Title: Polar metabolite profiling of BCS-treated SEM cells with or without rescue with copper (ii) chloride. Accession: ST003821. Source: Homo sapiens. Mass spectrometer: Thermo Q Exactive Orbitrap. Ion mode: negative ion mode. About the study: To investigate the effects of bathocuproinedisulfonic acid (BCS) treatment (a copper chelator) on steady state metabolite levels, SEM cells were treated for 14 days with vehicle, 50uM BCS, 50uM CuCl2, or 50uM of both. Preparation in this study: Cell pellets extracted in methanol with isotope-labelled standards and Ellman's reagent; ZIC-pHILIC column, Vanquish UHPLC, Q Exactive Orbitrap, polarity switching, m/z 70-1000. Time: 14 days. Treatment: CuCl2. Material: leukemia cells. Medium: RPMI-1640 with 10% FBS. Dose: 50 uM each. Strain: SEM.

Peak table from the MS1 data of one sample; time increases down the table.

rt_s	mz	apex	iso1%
518	286.003	3.1e5	-
518	171.103	3.0e5	-
518	276.016	1.1e5	-
518	249.171	1.1e5	-
518	497.095	1.0e5	-
520	368.089	6.1e5	-
520	164.982	1.7e6	-
520	166.074	4.3e5	-
520	361.099	2.7e5	-
520	135.945	2.5e5	-
520	123.902	1.9e5	-
520	445.121	1.7e5	-
520	264.966	1.5e5	-
520	241.217	1.3e5	-
520	443.047	1.3e5	-
520	321.985	1.2e5	-
521	339.032	9.7e5	10
521	376.128	3.5e5	-
521	391.089	2.6e5	-
521	557.075	1.5e5	-
521	118.051	1.2e6	-
521	130.023	3.5e5	-
521	220.179	3.4e5	-
521	124.023	3.3e5	-
521	235.170	2.7e5	-
521	549.084	2.6e5	-
521	417.053	2.2e5	-
521	527.104	2.2e5	-
521	342.134	1.7e5	-
523	396.023	3.9e5	-
523	340.061	2.4e5	-
523	355.034	1.9e6	12
523	451.022	1.4e6	22
523	369.046	7.2e5	8
523	541.100	5.7e5	-
523	397.110	5.3e5	-
523	84.770	5.1e5	-
523	76.012	2.7e5	-
523	506.981	2.1e5	-
523	303.072	1.9e5	-
523	227.020	1.8e5	-
523	248.034	1.8e5	-
523	375.048	1.7e5	-
523	405.097	1.6e5	-
523	284.267	1.5e5	-
523	535.085	1.4e5	-
523	322.980	1.4e5	-
524	309.916	1.1e6	6
524	431.104	2.0e5	-
524	123.061	7.7e5	-
524	80.965	6.9e5	-
524	354.074	6.3e5	-
524	166.075	5.6e5	-
524	191.037	5.1e5	-
524	164.016	5.1e5	-
524	168.048	4.6e5	-
524	519.104	4.3e5	32
524	364.119	2.0e5	-
524	513.109	1.7e5	-
524	366.971	1.7e5	-
524	325.997	1.4e5	-
525	338.898	2.5e5	-
525	361.056	2.3e5	-
526	187.022	1.4e6	-
526	546.957	5.7e5	-
526	374.047	5.5e5	-
526	138.986	3.7e5	-
526	593.942	3.5e5	-
526	165.262	3.4e5	-
526	164.818	2.8e5	-
526	258.985	2.7e5	-
526	113.024	2.3e5	-
526	288.120	2.2e5	-
526	74.991	1.8e5	-
526	295.067	1.8e5	-
526	281.030	1.4e5	-
526	277.944	1.3e5	-
526	326.063	1.3e5	-
527	422.143	1.9e6	11
527	87.045	4.8e5	-
527	250.145	2.4e5	-
527	262.057	2.4e5	-
527	159.066	2.2e5	-
527	123.902	2.0e5	-
527	171.066	1.8e5	-
527	403.110	1.4e5	-
528	229.959	1.5e5	-
529	371.019	1.1e6	15
529	193.014	3.5e5	-
529	339.236	2.8e5	-
529	165.064	2.3e5	-
529	610.177	2.1e5	-
529	547.960	1.7e5	-
529	261.149	1.2e5	-
530	268.018	3.8e5	-
530	256.096	1.2e6	-
530	196.025	1.2e6	-
530	396.970	3.7e5	-
530	357.068	3.0e5	-
530	292.072	2.7e5	-
530	81.046	2.2e5	-
530	422.040	2.1e5	-
530	229.083	2.0e5	-
530	136.033	1.7e5	-
530	439.091	1.1e5	-
531	242.080	3.2e5	-
532	88.040	1.1e6	-
532	269.014	1.1e6	8
532	197.022	9.5e5	-
532	255.992	6.6e5	-
532	351.094	3.1e5	-
532	226.049	2.8e5	-
532	138.015	2.3e5	-
532	207.051	2.2e5	-
532	379.050	1.9e5	-
532	394.992	1.7e5	-
532	277.145	1.6e5	-
532	373.099	1.3e5	-
532	112.985	1.3e5	-
532	417.988	1.1e5	-
532	238.065	1.1e5	-
533	92.047	5.7e5	-
533	212.002	4.6e5	-
533	223.046	4.3e5	-
533	153.019	3.9e5	-
533	308.051	3.6e5	-
533	380.089	2.5e5	-
533	130.999	1.9e5	-
533	163.062	1.8e5	-
533	337.095	1.8e5	-
533	561.971	1.8e5	31
533	205.160	1.7e5	-
533	127.040	1.7e5	-
533	137.007	1.4e5	-
533	183.030	1.1e5	-
533	229.047	1.0e5	-
534	439.149	1.2e6	20
534	381.085	1.0e6	13
534	419.064	9.8e5	17
534	345.067	4.4e5	12
535	425.094	1.8e6	14
535	101.024	1.5e6	-
535	325.059	1.1e6	-
535	306.052	9.5e5	-
535	335.061	4.4e5	-
535	238.978	3.2e5	-
535	108.996	2.6e5	-
535	397.079	2.3e5	-
535	179.056	1.3e5	-
535	259.977	1.3e5	-
535	207.023	1.3e5	-
535	299.880	1.3e5	-
535	379.069	1.1e5	-
535	93.001	1.0e5	-
536	241.035	4.0e5	-
536	381.111	3.6e5	11
536	119.035	8.6e5	-
536	312.037	4.0e5	-
536	416.101	3.6e5	-
536	136.040	3.0e5	-
536	132.868	1.7e5	-
536	229.986	1.6e5	-
536	125.006	1.4e5	-
536	143.035	1.3e5	-
536	279.053	1.2e5	-
536	127.076	1.0e5	-
537	433.080	1.5e6	16
537	451.073	9.0e5	22
537	664.120	8.1e5	25
537	432.084	4.0e5	-
537	343.067	3.6e5	-
537	423.078	3.0e5	-
537	290.055	1.7e5	-
538	364.057	7.0e5	-
538	467.085	3.1e5	-
538	418.068	2.7e5	-
538	197.046	2.7e5	-
538	179.035	2.1e5	-
538	353.090	1.8e5	-
538	331.556	1.7e5	-
538	169.051	1.6e5	-
538	393.067	1.4e5	-
538	366.987	1.3e5	-
538	321.065	1.2e5	-
538	232.925	1.2e5	-
538	168.009	1.2e5	-
538	271.987	1.2e5	-
538	333.083	1.2e5	-
538	183.000	1.1e5	-
538	293.068	1.1e5	-
538	421.063	1.1e5	-
538	109.029	1.0e5	-
539	431.064	1.1e5	-
539	396.970	3.5e5	-
539	88.004	2.1e5	-
539	371.047	2.0e5	-
539	343.042	1.9e5	-
539	338.017	1.5e5	-
539	415.106	1.2e5	-
539	389.053	1.2e5	-
539	466.089	1.2e5	-
539	241.145	1.1e5	-
539	377.054	1.1e5	-
539	199.098	1.1e5	-
540	395.083	2.6e5	-
541	217.035	1.5e6	11
541	321.081	8.1e5	13
541	295.885	7.0e5	-
541	249.022	6.5e5	-
541	151.040	4.7e5	-
541	519.980	2.5e5	20
541	79.957	1.9e5	-
541	213.041	1.6e5	-
541	169.087	1.6e5	-
541	521.032	1.3e5	17
541	144.111	1.2e5	-
541	397.025	1.1e5	-
541	154.015	1.1e5	-
541	311.063	1.0e5	-
542	271.004	1.2e6	6
542	261.062	4.2e5	-
542	499.051	1.8e5	-
542	286.978	1.2e5	-
542	219.051	1.9e5	-
542	110.991	1.3e5	-
542	149.010	1.3e5	-
542	354.992	1.3e5	-
542	313.041	1.2e5	-
542	171.041	1.1e5	-
544	168.043	7.7e5	-
544	335.095	1.7e5	-
544	475.003	1.3e5	-
545	456.087	2.7e5	21
545	133.014	1.4e6	-
545	351.037	2.5e5	-
545	345.083	2.4e5	-
545	277.037	1.8e5	-
545	343.052	1.8e5	-
545	124.988	1.3e5	-
545	293.033	1.1e5	-
547	346.992	8.1e5	-
547	346.056	6.5e5	-
547	336.062	6.3e5	-
547	292.059	3.6e5	-
547	309.083	1.9e5	-
547	123.009	1.8e5	-
547	266.999	1.7e5	-
547	220.147	1.3e5	-
547	424.970	1.3e5	-
547	137.036	1.3e5	-
548	349.078	6.7e5	-
548	335.042	5.1e5	-
548	305.032	3.7e5	6
548	157.087	2.7e5	-
548	345.996	2.4e5	-
548	327.057	2.2e5	-
548	369.004	1.9e5	-
548	334.046	1.7e5	-
548	355.051	1.7e5	-
548	165.048	1.6e5	-
548	151.025	1.4e5	-
548	333.092	1.4e5	-
548	72.993	1.2e5	-
548	414.085	1.1e5	-
549	245.078	1.7e5	-
549	242.067	1.6e6	16
549	121.029	1.5e6	-
549	187.025	6.6e5	-
549	289.068	3.0e5	-
549	146.059	2.3e5	-
549	367.069	2.1e5	-
549	427.091	1.5e5	15
549	109.041	1.5e5	-
549	183.018	1.2e5	-
549	86.025	1.1e5	-
551	313.113	7.0e5	10
551	186.005	5.4e5	-
551	193.035	4.5e5	-
551	307.031	2.9e5	-
551	319.067	2.6e5	-
551	230.067	1.2e5	-
551	347.992	1.1e5	-
551	319.028	1.1e5	-
551	112.986	1.0e5	-
552	253.057	7.3e5	10
552	309.047	2.2e5	-
552	295.047	1.1e5	-
552	395.063	1.1e5	-
552	243.015	1.6e6	8
552	273.025	1.6e6	14
552	540.053	1.2e6	18
552	409.099	1.1e6	-
552	218.067	8.6e5	-
552	233.972	7.3e5	-
552	171.030	5.9e5	-
552	371.063	5.1e5	23
552	173.046	4.4e5	-
552	427.036	4.2e5	11
552	248.973	3.0e5	-
552	497.096	2.9e5	19
552	185.009	2.6e5	-
552	313.057	2.4e5	-
552	200.057	2.3e5	-
552	317.052	2.2e5	-
552	230.986	2.0e5	-
552	145.056	1.9e5	-
552	271.987	1.8e5	-
552	314.965	1.7e5	-
552	280.983	1.7e5	-
552	265.035	1.6e5	-
552	333.027	1.4e5	-
552	808.176	1.3e5	-
552	236.988	1.2e5	-
552	444.973	1.1e5	-
552	152.035	1.1e5	-
552	139.004	1.1e5	-
552	315.072	1.1e5	-
552	253.036	1.0e5	-
552	142.999	1.0e5	-
554	505.013	4.0e5	21
554	129.056	3.7e5	-
554	299.098	2.6e5	-
554	383.064	2.4e5	-
554	373.079	2.1e5	14
554	425.074	1.3e5	-
555	563.950	1.7e5	22
557	435.107	1.4e5	-
557	251.041	7.0e5	11
557	289.056	5.1e5	14
557	114.020	4.8e5	-
557	93.035	2.7e5	-
557	295.067	2.2e5	-
557	258.034	2.0e5	-
557	242.176	1.7e5	-
557	291.072	1.4e5	-
557	371.048	1.2e5	-
558	225.062	1.1e5	-
558	113.036	1.0e6	-
558	379.089	4.1e5	-
558	285.082	3.1e5	-
558	333.084	2.3e5	-
558	229.047	2.1e5	-
558	367.051	1.1e5	-
558	333.067	1.0e5	-
560	453.101	2.4e5	23
560	257.030	1.5e6	-
560	153.028	3.9e5	-
560	195.030	2.7e5	-
560	198.954	1.7e5	-
560	467.067	1.3e5	18
560	88.040	1.2e5	-
560	122.991	1.1e5	-
561	375.057	1.4e5	15
561	345.058	2.6e5	-
561	322.058	1.3e5	-
563	178.036	2.1e5	-
564	258.921	1.2e5	-
564	166.054	7.9e5	-
564	145.051	2.4e5	-
564	155.035	1.6e5	-
564	158.127	1.5e5	-
564	144.111	1.2e5	-
564	116.929	1.0e5	-
566	387.058	2.4e5	25
566	239.020	1.5e5	-
566	100.986	1.3e5	-
566	373.042	1.0e5	-
567	229.035	7.4e5	-
567	169.014	4.2e5	-
567	231.062	3.5e5	-
567	185.082	1.7e5	-
567	279.036	1.6e5	-
567	334.047	1.5e5	-
567	106.996	1.1e5	-
567	362.041	1.0e5	-
569	335.043	5.3e5	12
569	343.031	1.5e5	-
569	422.004	1.3e5	-
569	460.961	5.6e5	18
569	169.026	5.5e5	-
569	301.057	3.0e5	-
569	259.057	2.7e5	-
569	175.025	2.7e5	-
569	266.999	2.3e5	-
569	381.049	1.6e5	-
569	146.025	1.3e5	-
569	425.096	1.1e5	-
569	315.036	1.1e5	-
570	277.057	1.4e6	-
570	333.047	6.2e5	-
570	265.057	5.6e5	14
570	344.977	4.8e5	20
570	212.057	4.6e5	-
570	235.046	4.3e5	-
570	159.041	3.9e5	-
570	363.038	3.7e5	-
570	625.952	3.5e5	-
570	241.035	2.8e5	-
570	399.012	2.6e5	-
570	185.969	2.0e5	-
